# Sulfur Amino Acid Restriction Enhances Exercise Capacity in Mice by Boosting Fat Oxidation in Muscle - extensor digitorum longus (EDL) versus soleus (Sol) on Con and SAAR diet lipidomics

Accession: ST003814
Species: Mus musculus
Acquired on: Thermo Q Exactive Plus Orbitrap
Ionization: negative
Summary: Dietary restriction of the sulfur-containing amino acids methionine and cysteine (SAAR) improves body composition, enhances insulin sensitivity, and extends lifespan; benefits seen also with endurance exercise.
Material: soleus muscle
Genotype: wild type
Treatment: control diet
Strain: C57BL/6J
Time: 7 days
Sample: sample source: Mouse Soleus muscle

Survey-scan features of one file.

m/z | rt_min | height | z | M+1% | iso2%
256.192 | 7.52 | 1.6e5 | - | - | -
479.301 | 7.52 | 1.6e5 | - | - | -
433.140 | 7.54 | 9.5e5 | - | - | -
223.134 | 7.54 | 8.1e5 | 1 | 18 | -
483.333 | 7.54 | 6.8e5 | 1 | 34 | -
459.230 | 7.54 | 4.3e5 | 1 | 31 | -
232.098 | 7.54 | 2.9e5 | - | - | -
465.322 | 7.54 | 1.9e5 | - | - | -
446.276 | 7.54 | 1.9e5 | - | - | -
403.225 | 7.54 | 1.6e5 | - | - | -
231.139 | 7.57 | 1.1e6 | 1 | 17 | -
301.217 | 7.57 | 1.1e6 | 1 | 24 | -
474.344 | 7.57 | 8.4e5 | 1 | 30 | -
239.165 | 7.57 | 7.2e5 | - | - | -
215.165 | 7.57 | 6.9e5 | - | - | -
480.333 | 7.57 | 4.0e5 | 1 | 35 | -
504.334 | 7.57 | 3.9e5 | 1 | 42 | -
419.257 | 7.57 | 2.0e5 | - | - | -
255.176 | 7.57 | 1.7e5 | - | - | -
553.375 | 7.57 | 1.6e5 | - | - | -
222.077 | 7.57 | 1.6e5 | - | - | -
543.390 | 7.57 | 1.3e5 | - | - | -
530.333 | 7.57 | 1.3e5 | - | - | -
571.386 | 7.57 | 1.3e5 | - | - | -
229.181 | 7.59 | 6.3e5 | - | - | -
475.262 | 7.59 | 5.0e5 | 1 | 35 | -
297.126 | 7.59 | 4.8e5 | - | - | -
287.166 | 7.59 | 3.6e5 | - | - | -
453.322 | 7.59 | 3.2e5 | - | - | -
423.312 | 7.59 | 3.1e5 | - | - | -
395.280 | 7.59 | 3.1e5 | - | - | -
319.155 | 7.59 | 2.4e5 | - | - | -
337.185 | 7.59 | 2.2e5 | - | - | -
429.322 | 7.59 | 2.0e5 | - | - | -
203.108 | 7.59 | 1.8e5 | - | - | -
459.289 | 7.59 | 1.7e5 | - | - | -
433.273 | 7.59 | 1.4e5 | - | - | -
321.220 | 7.59 | 1.3e5 | - | - | -
445.273 | 7.59 | 1.3e5 | - | - | -
461.268 | 7.59 | 1.2e5 | - | - | -
396.312 | 7.61 | 8.2e5 | 1 | 24 | -
412.343 | 7.61 | 6.6e5 | 1 | 28 | -
538.336 | 7.61 | 6.4e5 | 1 | 34 | -
281.212 | 7.61 | 5.0e5 | 1 | 19 | -
439.307 | 7.61 | 5.0e5 | 1 | 31 | -
352.322 | 7.61 | 4.6e5 | - | - | -
467.338 | 7.61 | 4.2e5 | - | - | -
221.191 | 7.61 | 3.5e5 | - | - | -
289.181 | 7.61 | 2.9e5 | - | - | -
465.182 | 7.61 | 2.3e5 | - | - | -
337.135 | 7.61 | 2.0e5 | - | - | -
211.053 | 7.61 | 1.6e5 | - | - | -
503.316 | 7.61 | 1.6e5 | - | - | -
367.168 | 7.61 | 1.6e5 | - | - | -
285.186 | 7.64 | 2.6e5 | - | - | -
270.208 | 7.64 | 2.3e5 | - | - | -
357.207 | 7.64 | 2.1e5 | - | - | -
722.504 | 7.64 | 1.8e5 | - | - | -
397.296 | 7.66 | 8.5e5 | 1 | 26 | -
429.334 | 7.66 | 7.2e5 | 1 | 22 | -
301.145 | 7.66 | 6.4e5 | - | - | -
407.187 | 7.66 | 4.2e5 | - | - | -
315.254 | 7.68 | 1.2e6 | 1 | 21 | -
315.161 | 7.68 | 9.9e5 | 1 | 18 | -
287.223 | 7.68 | 8.3e5 | 1 | 17 | -
393.228 | 7.68 | 6.6e5 | 1 | 27 | -
351.254 | 7.68 | 3.9e5 | - | - | -
497.349 | 7.68 | 3.8e5 | - | - | -
429.205 | 7.68 | 3.0e5 | - | - | -
397.200 | 7.68 | 2.6e5 | - | - | -
526.315 | 7.68 | 1.6e5 | - | - | -
231.175 | 7.71 | 3.2e5 | - | - | -
241.217 | 7.71 | 3.0e5 | - | - | -
548.360 | 7.71 | 3.0e5 | - | - | -
478.035 | 7.71 | 1.8e5 | - | - | -
476.038 | 7.71 | 1.8e5 | - | - | -
435.148 | 7.71 | 1.6e5 | - | - | -
383.143 | 7.71 | 1.6e5 | - | - | -
600.330 | 7.71 | 1.5e5 | - | - | -
323.187 | 7.73 | 1.2e6 | 1 | 18 | -
496.064 | 7.73 | 8.8e5 | 1 | 23 | 86
220.147 | 7.73 | 8.3e5 | - | - | -
500.058 | 7.73 | 2.5e5 | - | - | -
480.050 | 7.73 | 2.0e5 | - | - | -
372.284 | 7.73 | 1.5e5 | - | - | -
345.243 | 7.73 | 1.5e5 | - | - | -
517.331 | 7.73 | 1.3e5 | - | - | -
365.270 | 7.75 | 9.3e5 | 1 | 26 | -
357.301 | 7.75 | 2.7e5 | - | - | -
239.067 | 7.75 | 2.7e5 | - | - | -
434.144 | 7.75 | 2.6e5 | - | - | -
478.053 | 7.75 | 2.4e5 | - | - | -
421.259 | 7.75 | 1.4e5 | - | - | -
500.359 | 7.77 | 1.2e6 | 1 | 38 | -
332.195 | 7.77 | 7.0e5 | - | - | -
355.204 | 7.77 | 5.4e5 | - | - | -
649.411 | 7.77 | 3.3e5 | - | - | -
481.353 | 7.77 | 3.2e5 | - | - | -
513.380 | 7.77 | 2.8e5 | 1 | 34 | -
595.312 | 7.77 | 2.6e5 | - | - | -
